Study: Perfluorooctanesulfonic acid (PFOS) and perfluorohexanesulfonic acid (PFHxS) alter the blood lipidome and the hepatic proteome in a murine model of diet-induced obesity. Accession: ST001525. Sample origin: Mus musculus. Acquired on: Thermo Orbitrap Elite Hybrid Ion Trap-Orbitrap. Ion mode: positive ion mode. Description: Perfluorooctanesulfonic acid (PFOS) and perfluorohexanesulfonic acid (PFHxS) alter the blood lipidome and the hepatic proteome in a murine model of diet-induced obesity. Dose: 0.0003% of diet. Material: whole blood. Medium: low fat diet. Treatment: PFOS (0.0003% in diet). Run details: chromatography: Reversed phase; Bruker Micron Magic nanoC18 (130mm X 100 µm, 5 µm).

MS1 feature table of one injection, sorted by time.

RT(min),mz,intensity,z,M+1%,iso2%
16.50,685.845,7.9e2,-,-,-
16.55,451.122,1.0e3,-,-,-
16.65,356.073,2.6e3,-,-,-
16.65,358.070,7.8e2,-,-,-
16.71,428.891,5.2e3,-,-,-
16.71,452.870,2.8e3,-,-,-
16.71,923.815,2.0e3,-,-,-
16.80,754.805,8.4e2,-,-,-
16.80,1144.769,8.2e2,-,-,-
16.83,1053.774,1.1e3,-,-,-
16.83,1110.788,1.0e3,-,-,-
16.88,1059.790,1.4e3,-,-,-
17.04,838.838,3.5e3,-,-,-
17.04,1246.763,8.0e2,-,-,-
17.08,452.870,3.3e3,-,-,-
17.08,454.867,2.6e3,-,-,-
17.08,1104.771,1.1e3,-,-,-
17.08,1195.766,9.2e2,-,-,-
17.11,974.812,1.9e3,-,-,-
17.11,724.831,7.8e2,-,-,-
17.13,702.863,3.1e3,1,17,-
17.13,594.852,9.0e2,-,-,-
17.15,866.801,9.7e2,-,-,-
17.18,385.153,8.6e2,-,-,-
17.23,389.178,2.6e3,1,24,-
17.23,709.825,9.5e2,-,-,-
17.26,872.818,1.4e3,-,-,-
17.33,356.073,3.0e3,-,-,-
17.35,566.888,3.7e3,-,-,-
17.35,657.823,8.2e2,-,-,-
17.45,832.821,2.7e3,-,-,-
17.45,736.843,1.9e3,-,-,-
17.45,917.798,1.6e3,-,-,-
17.45,376.899,9.7e2,-,-,-
17.48,430.914,5.7e3,-,-,-
17.48,515.891,2.8e3,-,-,-
17.51,350.187,2.9e3,-,-,-
17.51,464.894,9.8e2,-,-,-
17.58,600.869,1.4e3,-,-,-
17.58,652.145,1.3e3,-,-,-
17.58,690.158,9.1e2,-,-,-
17.63,430.888,1.6e4,1,9,81
17.63,428.891,7.8e3,-,-,-
17.63,434.882,6.3e3,-,-,-
17.63,452.870,5.2e3,-,-,-
17.63,454.867,4.0e3,-,-,-
17.63,450.873,2.7e3,-,-,-
17.63,456.864,1.8e3,-,-,-
17.63,436.880,1.5e3,-,-,-
17.67,449.121,1.1e3,-,-,-
17.74,787.841,3.6e3,1,12,-
17.74,815.214,9.1e2,-,-,-
17.80,696.846,4.8e3,-,-,-
17.80,651.866,3.2e3,-,-,-
17.80,452.881,2.4e3,-,-,-
17.80,509.874,1.9e3,-,-,-
17.80,730.826,1.6e3,-,-,-
17.80,566.828,9.7e2,-,-,-
17.80,481.834,8.7e2,-,-,-
17.80,572.845,7.6e2,-,-,-
17.83,560.871,4.9e3,-,-,-
17.83,424.897,1.7e3,-,-,-
17.83,743.193,1.2e3,1,59,-
17.85,363.162,1.9e3,-,-,-
17.85,495.148,1.5e3,-,-,-
17.87,781.824,2.7e3,-,-,-
17.87,607.210,1.3e3,-,-,-
17.87,653.143,1.2e3,-,-,-
17.87,760.822,9.8e2,-,-,-
17.87,816.215,7.7e2,-,-,-
17.87,725.164,7.7e2,-,-,-
17.90,968.795,1.7e3,-,-,-
17.90,469.106,7.8e2,-,-,-
17.92,356.073,2.4e3,-,-,-
18.23,430.888,1.0e4,1,8,87
18.23,428.891,5.2e3,1,5,-
18.23,434.882,3.8e3,-,-,-
18.23,452.870,3.2e3,-,-,-
18.23,454.867,2.6e3,-,-,-
18.23,450.873,1.5e3,-,-,-
18.26,428.249,1.5e3,-,-,-
18.39,433.204,9.1e3,1,20,-
18.39,411.222,2.5e3,1,22,-
18.39,697.850,8.1e2,-,-,-
18.47,597.153,8.2e2,-,-,-
18.57,388.254,1.2e4,1,18,-
18.57,371.227,1.2e4,1,15,-
18.57,356.073,2.6e3,-,-,-
18.57,453.231,1.4e3,-,-,-
18.57,544.118,8.5e2,-,-,-
18.57,539.267,7.7e2,-,-,-
18.57,409.115,7.5e2,-,-,-
18.62,608.210,8.1e2,-,-,-
18.65,464.894,9.2e2,-,-,-
18.67,523.140,7.6e2,-,-,-
18.69,1195.765,7.5e2,-,-,-
18.77,379.916,1.3e3,-,-,-
18.79,579.169,1.1e3,-,-,-
18.84,537.858,7.6e2,-,-,-
18.84,448.099,7.5e2,-,-,-
